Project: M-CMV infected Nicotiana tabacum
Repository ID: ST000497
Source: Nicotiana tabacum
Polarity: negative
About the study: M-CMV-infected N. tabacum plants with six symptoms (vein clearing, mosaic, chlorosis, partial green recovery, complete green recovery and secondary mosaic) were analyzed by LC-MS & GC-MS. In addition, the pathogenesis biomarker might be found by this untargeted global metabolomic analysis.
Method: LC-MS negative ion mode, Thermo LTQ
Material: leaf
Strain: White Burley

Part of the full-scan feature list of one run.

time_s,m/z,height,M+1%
108,280.2,4.8e2,-
108,258.2,4.0e3,22
108,317.2,1.9e3,-
108,361.2,8.1e2,-
108,314.2,6.5e2,-
109,504.1,3.4e3,37
109,389.3,9.3e2,-
109,473.4,5.1e2,-
109,419.2,5.1e2,-
109,287.0,1.4e3,-
109,292.7,5.8e2,-
109,327.1,5.6e2,-
109,316.7,5.2e2,-
109,572.2,5.1e2,-
110,313.1,5.2e2,-
110,429.2,1.9e3,20
110,315.1,9.8e2,-
110,296.2,6.6e2,-
111,381.1,2.0e3,-
111,387.2,1.1e3,-
111,317.5,5.0e2,-
112,295.1,1.5e3,-
112,387.4,1.1e3,-
112,354.4,8.4e2,-
112,275.2,6.8e2,-
112,311.1,1.4e3,28
112,264.2,7.4e2,-
113,504.2,2.5e3,33
113,284.9,2.0e3,-
113,433.1,1.8e3,-
113,304.1,1.1e3,-
113,509.1,7.0e2,-
113,303.0,5.3e2,-
113,337.0,3.9e3,-
113,345.1,1.9e3,-
114,142.2,1.4e3,-
114,373.2,1.5e3,-
114,317.2,1.1e3,-
114,346.1,8.3e2,-
114,334.0,6.3e2,-
115,256.2,3.9e3,-
115,342.1,2.9e3,-
115,315.0,2.4e3,22
115,230.1,2.3e3,-
115,231.1,2.0e3,-
115,218.0,2.0e3,-
115,279.1,1.8e3,-
115,217.1,1.5e3,-
115,240.1,1.4e3,-
115,452.2,1.4e3,-
115,385.3,1.3e3,-
115,244.1,1.3e3,-
115,229.1,1.3e3,-
115,384.3,1.3e3,-
115,382.2,1.2e3,-
115,383.3,9.2e2,-
115,215.1,7.8e2,-
115,451.3,7.6e2,-
115,302.2,7.6e2,-
115,352.1,7.2e2,-
115,274.2,7.1e2,-
115,365.3,7.0e2,-
115,443.2,6.5e2,-
115,290.0,6.3e2,-
115,366.3,5.8e2,-
115,401.1,5.7e2,-
115,398.2,5.7e2,-
115,538.4,5.6e2,-
115,540.5,5.1e2,42
115,555.5,5.1e2,-
115,341.2,4.9e2,-
115,553.4,4.8e2,-
115,307.2,3.9e3,21
115,289.1,1.2e3,-
115,332.2,1.1e3,-
115,228.2,9.7e2,-
115,216.0,7.7e2,-
115,358.3,7.0e2,-
115,416.2,5.9e2,-
115,380.2,4.9e2,-
116,353.2,2.0e3,-
116,355.1,1.7e3,-
116,233.1,1.5e3,-
116,398.5,1.2e3,-
116,323.2,1.1e3,-
116,354.3,1.0e3,-
116,265.1,9.9e2,-
116,487.3,8.2e2,-
116,222.2,3.7e3,-
116,270.1,3.3e3,20
116,333.1,2.4e3,-
116,235.1,1.7e3,-
116,242.1,1.3e3,-
116,306.2,1.3e3,-
116,435.1,1.2e3,-
116,344.1,1.1e3,-
117,209.9,3.3e3,-
117,248.0,3.1e3,-
117,369.1,2.4e3,-
117,387.3,2.1e3,-
117,343.1,2.1e3,-
117,250.3,2.0e3,-
117,351.2,1.9e3,-
117,551.1,1.9e3,-
117,328.9,1.9e3,-
117,247.2,1.7e3,-
117,683.2,1.3e3,36
117,516.4,1.2e3,-
117,370.1,1.0e3,-
117,282.0,1.0e3,-
117,532.4,9.5e2,37
117,258.2,9.0e2,-
117,457.4,8.9e2,-
117,224.0,8.7e2,-
117,403.3,7.0e2,-
117,371.2,6.3e2,-
117,450.2,6.2e2,-
117,473.4,5.6e2,-
117,389.2,5.3e2,-
117,449.2,5.2e2,-
117,388.7,5.2e2,-
117,405.6,4.8e2,-
117,236.2,2.9e3,-
117,243.1,1.7e3,-
117,326.0,1.5e3,-
118,515.2,1.8e3,-
118,419.2,9.5e2,38
118,335.3,7.5e2,34
119,327.1,2.1e3,30
119,331.2,7.1e2,-
119,192.8,2.9e3,-
119,266.1,1.1e3,-
120,193.0,2.8e3,-
120,504.3,2.4e3,-
120,160.3,1.6e3,-
120,90.3,2.3e3,-
120,278.2,1.1e3,-
120,431.3,1.0e3,-
120,425.1,5.3e2,-
120,506.3,5.1e2,-
121,481.4,1.0e3,48
121,398.1,9.1e2,-
121,377.2,6.6e2,-
121,309.2,6.5e2,-
121,295.2,1.3e3,-
121,359.3,1.3e3,-
121,551.3,9.9e2,27
121,275.1,9.5e2,-
121,324.3,5.4e2,-
122,387.2,3.3e3,28
122,345.1,1.4e3,-
122,436.2,1.3e3,31
122,586.3,7.3e2,42
122,403.2,5.5e2,-
122,316.8,5.0e2,-
122,371.3,9.3e2,-
122,400.3,8.8e2,-
122,445.2,5.4e2,-
123,252.1,1.3e3,-
124,504.3,2.6e3,31
124,382.2,1.8e3,-
124,488.9,8.5e2,-
124,407.2,8.4e2,-
124,314.7,7.0e2,-
124,563.3,6.0e2,-
124,553.3,6.0e2,-
124,286.3,5.5e2,-
124,132.3,3.7e3,-
124,449.3,1.8e3,-
124,287.1,8.7e2,-
124,499.3,7.1e2,-
124,319.4,6.8e2,-
125,96.2,2.8e3,-
125,625.2,5.3e2,-
125,624.2,4.9e2,-
125,294.1,1.1e3,-
125,411.2,9.3e2,35
125,410.4,5.8e2,-
125,596.8,5.1e2,-
125,375.1,4.8e2,-
126,387.2,3.1e3,25
126,648.1,5.4e2,-
126,359.0,5.2e2,-
126,688.0,4.8e2,48
127,182.0,3.2e3,-
127,337.1,2.9e3,26
127,592.3,1.8e3,26
127,289.1,1.2e3,-
127,275.0,5.8e2,-
127,315.1,9.9e2,-
127,267.1,7.3e2,-
128,532.3,5.8e2,-
129,188.1,2.6e3,-
129,259.0,1.2e3,-
129,313.2,6.7e2,-
129,290.3,5.4e2,-
129,422.2,4.8e2,-
129,529.3,3.7e3,-
129,248.2,2.2e3,-
129,231.1,1.8e3,-
